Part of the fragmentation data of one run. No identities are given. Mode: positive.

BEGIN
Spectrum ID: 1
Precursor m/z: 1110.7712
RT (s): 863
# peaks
    158.962 | 132
    294.937 | 48
    362.920 | 10
    430.913 | 1000
    431.913 | 106
    432.912 | 22
    566.885 | 332
    567.904 | 38
    702.861 | 237
    703.873 | 24
    838.839 | 481
    839.848 | 73
    840.834 | 23
    974.817 | 53
END

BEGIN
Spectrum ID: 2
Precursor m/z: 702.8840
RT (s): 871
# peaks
    158.963 | 138
    294.938 | 117
    430.915 | 1000
    431.922 | 73
    432.923 | 25
END

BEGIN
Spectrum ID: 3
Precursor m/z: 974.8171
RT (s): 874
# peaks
    158.966 | 54
    251.176 | 11
    428.843 | 10
    430.912 | 1000
    431.475 | 14
    431.768 | 13
    431.916 | 198
    432.923 | 115
    433.036 | 23
    433.917 | 12
    499.027 | 16
    538.435 | 19
    566.894 | 61
    567.890 | 17
    568.893 | 23
    619.419 | 23
    633.181 | 26
    702.292 | 16
    702.857 | 98
    703.859 | 17
    704.827 | 24
    731.613 | 17
    743.891 | 10
    743.994 | 12
    824.710 | 18
    837.656 | 11
    838.834 | 28
    839.809 | 14
END

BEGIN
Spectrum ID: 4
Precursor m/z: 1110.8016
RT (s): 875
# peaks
    158.966 | 126
    294.944 | 40
    430.913 | 1000
    431.918 | 79
    432.925 | 24
    566.890 | 286
    567.893 | 18
    702.862 | 263
    703.869 | 29
    838.839 | 441
    839.837 | 71
    840.843 | 17
    974.804 | 47
END

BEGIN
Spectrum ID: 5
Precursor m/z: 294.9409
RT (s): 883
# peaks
    118.034 | 71
    158.967 | 1000
    159.956 | 209
    178.978 | 46
END

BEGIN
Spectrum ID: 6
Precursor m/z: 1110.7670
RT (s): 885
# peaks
    158.965 | 104
    294.941 | 42
    430.912 | 1000
    431.920 | 45
    432.929 | 18
    448.926 | 16
    566.884 | 327
    567.894 | 38
    702.862 | 217
    703.855 | 31
    838.838 | 438
    839.837 | 65
    840.847 | 10
    974.817 | 41
    975.815 | 12
END

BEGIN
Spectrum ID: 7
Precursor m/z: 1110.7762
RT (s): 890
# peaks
    158.963 | 99
    294.936 | 25
    430.913 | 1000
    431.914 | 91
    566.888 | 261
    567.900 | 19
    702.867 | 235
    703.875 | 28
    838.839 | 499
    839.838 | 73
    974.808 | 50
END

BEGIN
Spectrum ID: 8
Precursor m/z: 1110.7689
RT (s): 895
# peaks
    158.967 | 110
    294.938 | 56
    362.926 | 14
    430.913 | 1000
    431.921 | 77
    566.889 | 330
    567.891 | 29
    702.862 | 250
    703.870 | 20
    838.841 | 471
    839.844 | 46
    840.838 | 17
    974.809 | 41
END

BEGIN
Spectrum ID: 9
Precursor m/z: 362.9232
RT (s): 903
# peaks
    79.004 | 232
    90.969 | 937
    158.877 | 95
    158.976 | 1000
    294.936 | 253
    295.235 | 168
    295.345 | 158
    331.027 | 63
    331.203 | 221
    344.300 | 116
    361.252 | 368
END

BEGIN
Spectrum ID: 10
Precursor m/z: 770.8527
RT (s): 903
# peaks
    98.982 | 61
    104.101 | 71
    107.079 | 57
    119.082 | 60
    121.106 | 57
    124.993 | 251
    158.967 | 103
    184.086 | 65
    294.941 | 376
    362.930 | 1000
    363.946 | 91
    364.065 | 84
    405.408 | 62
    430.915 | 225
    431.909 | 109
    465.209 | 79
    498.887 | 81
    499.368 | 57
    566.885 | 72
    583.496 | 72
    624.498 | 76
    627.535 | 126
    628.519 | 104
    629.538 | 125
    664.884 | 58
    691.737 | 83
    722.482 | 86
    725.514 | 65
    754.529 | 91
    755.598 | 95
    758.571 | 850
    759.562 | 483
    760.583 | 441
    761.590 | 164
    767.548 | 102
    768.546 | 168
END

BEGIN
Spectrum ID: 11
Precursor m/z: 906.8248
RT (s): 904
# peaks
    104.098 | 366
    288.912 | 366
    341.311 | 287
    362.915 | 158
    409.055 | 297
    459.240 | 327
    475.761 | 238
    478.332 | 1000
    481.163 | 228
    488.057 | 158
    499.724 | 208
    499.989 | 158
    502.317 | 614
    526.254 | 327
    527.182 | 366
    536.302 | 277
    554.193 | 317
    560.286 | 337
    560.865 | 208
    599.488 | 317
    618.253 | 188
    654.311 | 346
    672.412 | 366
    737.386 | 267
    737.934 | 238
    738.433 | 218
    763.291 | 317
    771.479 | 218
    772.491 | 317
    774.611 | 188
    796.540 | 317
    842.559 | 277
    849.515 | 287
    878.439 | 198
    891.534 | 178
    900.542 | 267
END

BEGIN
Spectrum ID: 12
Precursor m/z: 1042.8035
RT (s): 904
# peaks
    109.101 | 378
    146.989 | 339
    288.917 | 638
    289.973 | 315
    294.932 | 394
    333.956 | 362
    354.021 | 307
    362.935 | 1000
    363.081 | 378
    433.085 | 299
    478.320 | 496
    479.322 | 346
    498.906 | 646
    502.323 | 851
    504.346 | 299
    529.074 | 472
    560.894 | 307
    566.885 | 409
    597.473 | 339
    623.517 | 465
    654.262 | 748
    725.563 | 417
    770.833 | 283
    771.857 | 299
    772.653 | 480
    778.002 | 433
    781.537 | 307
    796.531 | 291
    796.734 | 283
    816.505 | 394
    832.577 | 465
    832.875 | 378
    904.510 | 283
    906.797 | 323
    910.518 | 315
    910.768 | 488
END

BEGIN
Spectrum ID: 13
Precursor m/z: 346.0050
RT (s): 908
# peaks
    68.896 | 53
    95.057 | 133
    97.072 | 309
    98.970 | 128
    99.089 | 232
    99.945 | 96
    100.954 | 75
    101.952 | 91
    111.092 | 485
    112.101 | 941
    113.101 | 157
    113.954 | 136
    114.980 | 69
    115.985 | 107
    116.978 | 283
    127.976 | 101
    132.135 | 32
    145.004 | 88
    157.004 | 77
    159.982 | 99
    190.033 | 91
    258.026 | 477
    258.125 | 59
    259.030 | 165
    259.307 | 43
    259.993 | 69
    274.960 | 64
    300.308 | 45
    301.862 | 40
    302.014 | 1000
    303.023 | 301
    328.134 | 109
    344.019 | 181
    344.139 | 24
    346.007 | 139
END

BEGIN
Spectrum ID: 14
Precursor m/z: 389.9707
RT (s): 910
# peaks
    101.059 | 93
    105.967 | 46
    109.063 | 95
    111.060 | 85
    149.019 | 79
    261.984 | 95
    273.863 | 50
    273.967 | 315
    274.138 | 35
    276.991 | 77
    278.995 | 222
    279.998 | 66
    291.973 | 342
    292.993 | 110
    293.129 | 41
    301.993 | 689
    303.003 | 62
    303.995 | 89
    328.166 | 93
    333.133 | 122
    335.997 | 46
    343.974 | 106
    344.245 | 58
    344.976 | 58
    345.985 | 1000
    346.741 | 27
    347.001 | 157
    347.983 | 48
    349.334 | 70
    358.053 | 95
    370.030 | 72
    378.971 | 106
    387.272 | 85
    388.014 | 83
    388.276 | 50
    389.973 | 366
END

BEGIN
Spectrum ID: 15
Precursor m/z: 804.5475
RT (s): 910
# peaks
    86.093 | 203
    111.040 | 186
    146.987 | 458
    184.078 | 288
    272.027 | 141
    301.996 | 271
    313.282 | 322
    319.897 | 147
    346.008 | 209
    373.845 | 169
    389.969 | 717
    390.971 | 153
    405.930 | 282
    443.058 | 203
    461.278 | 192
    467.255 | 316
    502.238 | 175
    622.517 | 153
    651.952 | 198
    670.887 | 322
    673.859 | 299
    720.465 | 192
    725.603 | 203
    742.754 | 169
    745.449 | 316
    746.507 | 271
    746.740 | 243
    747.463 | 192
    749.483 | 153
    756.965 | 186
    759.453 | 147
    762.453 | 203
    763.843 | 158
    781.542 | 249
    789.956 | 169
    804.555 | 1000
END

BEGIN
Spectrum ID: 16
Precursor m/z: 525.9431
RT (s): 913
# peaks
    100.942 | 69
    132.000 | 119
    273.943 | 59
    278.988 | 101
    291.966 | 116
    292.082 | 59
    308.904 | 58
    317.952 | 59
    318.932 | 69
    327.191 | 82
    343.988 | 58
    345.987 | 775
    346.966 | 178
    347.997 | 61
    350.107 | 127
    355.943 | 67
    363.977 | 63
    386.982 | 91
    389.970 | 1000
    390.972 | 318
    392.311 | 56
    393.262 | 67
    401.921 | 61
    406.899 | 87
    410.075 | 59
    411.957 | 64
    428.895 | 58
    435.002 | 56
    467.070 | 56
    475.406 | 59
    476.263 | 80
    478.949 | 75
    479.365 | 55
    481.982 | 56
    523.453 | 66
    525.943 | 151
END

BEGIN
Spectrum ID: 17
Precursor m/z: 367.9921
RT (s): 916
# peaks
    100.088 | 33
    111.920 | 71
    125.913 | 30
    145.098 | 96
    239.050 | 93
    263.023 | 173
    264.883 | 41
    264.989 | 542
    265.272 | 99
    265.745 | 47
    265.993 | 134
    270.854 | 25
    279.005 | 79
    279.990 | 247
    280.199 | 25
    281.004 | 74
    282.072 | 58
    282.215 | 27
    283.009 | 123
    284.182 | 79
    285.962 | 101
    302.914 | 58
    320.923 | 93
    322.001 | 101
    322.658 | 33
    323.138 | 44
    324.004 | 1000
    326.127 | 44
    333.962 | 82
    337.901 | 49
    341.987 | 123
    364.263 | 36
END

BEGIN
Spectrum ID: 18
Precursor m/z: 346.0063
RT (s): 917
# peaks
    63.923 | 38
    95.055 | 36
    96.975 | 48
    97.066 | 174
    98.086 | 56
    99.086 | 70
    99.946 | 26
    100.068 | 55
    100.954 | 33
    101.971 | 38
    102.956 | 60
    111.095 | 227
    111.967 | 67
    112.018 | 71
    112.099 | 652
    113.990 | 44
    115.976 | 51
    116.983 | 87
    130.980 | 58
    133.002 | 49
    133.977 | 54
    144.002 | 59
    145.987 | 63
    169.011 | 63
    258.020 | 273
    295.236 | 41
    301.028 | 55
    301.902 | 38
    302.023 | 1000
    303.021 | 136
    304.064 | 58
    305.989 | 37
    307.260 | 47
    322.904 | 52
    342.932 | 52
    344.141 | 33
END

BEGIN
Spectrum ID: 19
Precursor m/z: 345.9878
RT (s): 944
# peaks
    95.054 | 127
    98.077 | 168
    98.970 | 144
    99.093 | 154
    111.093 | 469
    111.965 | 68
    112.102 | 842
    114.967 | 175
    116.970 | 123
    117.956 | 110
    131.029 | 134
    131.976 | 96
    145.987 | 147
    171.012 | 99
    172.094 | 158
    186.008 | 92
    258.027 | 572
    258.187 | 38
    259.070 | 147
    263.114 | 65
    301.904 | 72
    302.018 | 1000
    302.134 | 92
    302.819 | 99
    303.016 | 411
    304.005 | 144
    305.231 | 140
END

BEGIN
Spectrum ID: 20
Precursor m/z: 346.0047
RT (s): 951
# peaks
    69.931 | 39
    82.937 | 168
    96.001 | 136
    97.075 | 530
    98.055 | 129
    99.093 | 380
    99.952 | 32
    100.956 | 151
    104.135 | 54
    111.091 | 455
    112.096 | 667
    113.002 | 108
    113.863 | 68
    114.976 | 161
    116.977 | 68
    125.987 | 201
    132.983 | 158
    142.998 | 158
    144.002 | 86
    145.998 | 111
    170.049 | 129
    172.002 | 143
    230.762 | 36
    257.729 | 90
    258.031 | 294
    259.019 | 86
    259.106 | 39
    280.819 | 118
    301.836 | 79
    302.014 | 1000
    302.729 | 32
    303.044 | 276
    305.151 | 154
    306.025 | 118
    312.216 | 168
    346.010 | 427
END

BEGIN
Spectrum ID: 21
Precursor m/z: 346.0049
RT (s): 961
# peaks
    47.032 | 109
    95.056 | 133
    96.995 | 45
    97.071 | 700
    97.980 | 106
    98.067 | 109
    98.958 | 125
    99.084 | 114
    99.973 | 93
    102.965 | 66
    110.070 | 101
    111.089 | 106
    112.098 | 1000
    113.099 | 239
    114.108 | 106
    117.147 | 34
    117.950 | 194
    130.957 | 34
    131.983 | 42
    134.914 | 56
    146.985 | 106
    159.970 | 103
    162.031 | 93
    171.032 | 119
    211.028 | 117
    213.156 | 45
    258.028 | 406
    259.027 | 96
    297.980 | 114
    300.053 | 135
    302.018 | 435
    303.013 | 133
    308.697 | 37
    310.140 | 74
    326.282 | 85
    346.002 | 323
END

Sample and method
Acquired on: micrOTOF-Q II
Study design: Cells infected with SARS-CoV-2 are studied by metabolomics and lipidomics using HPLC-MS to find biomarkers of the inflammatory condition.
Sample: run type: blank
Dataset: Study on the metabolomics and lipidomics approach of cells infected by SARS-CoV-2 virus
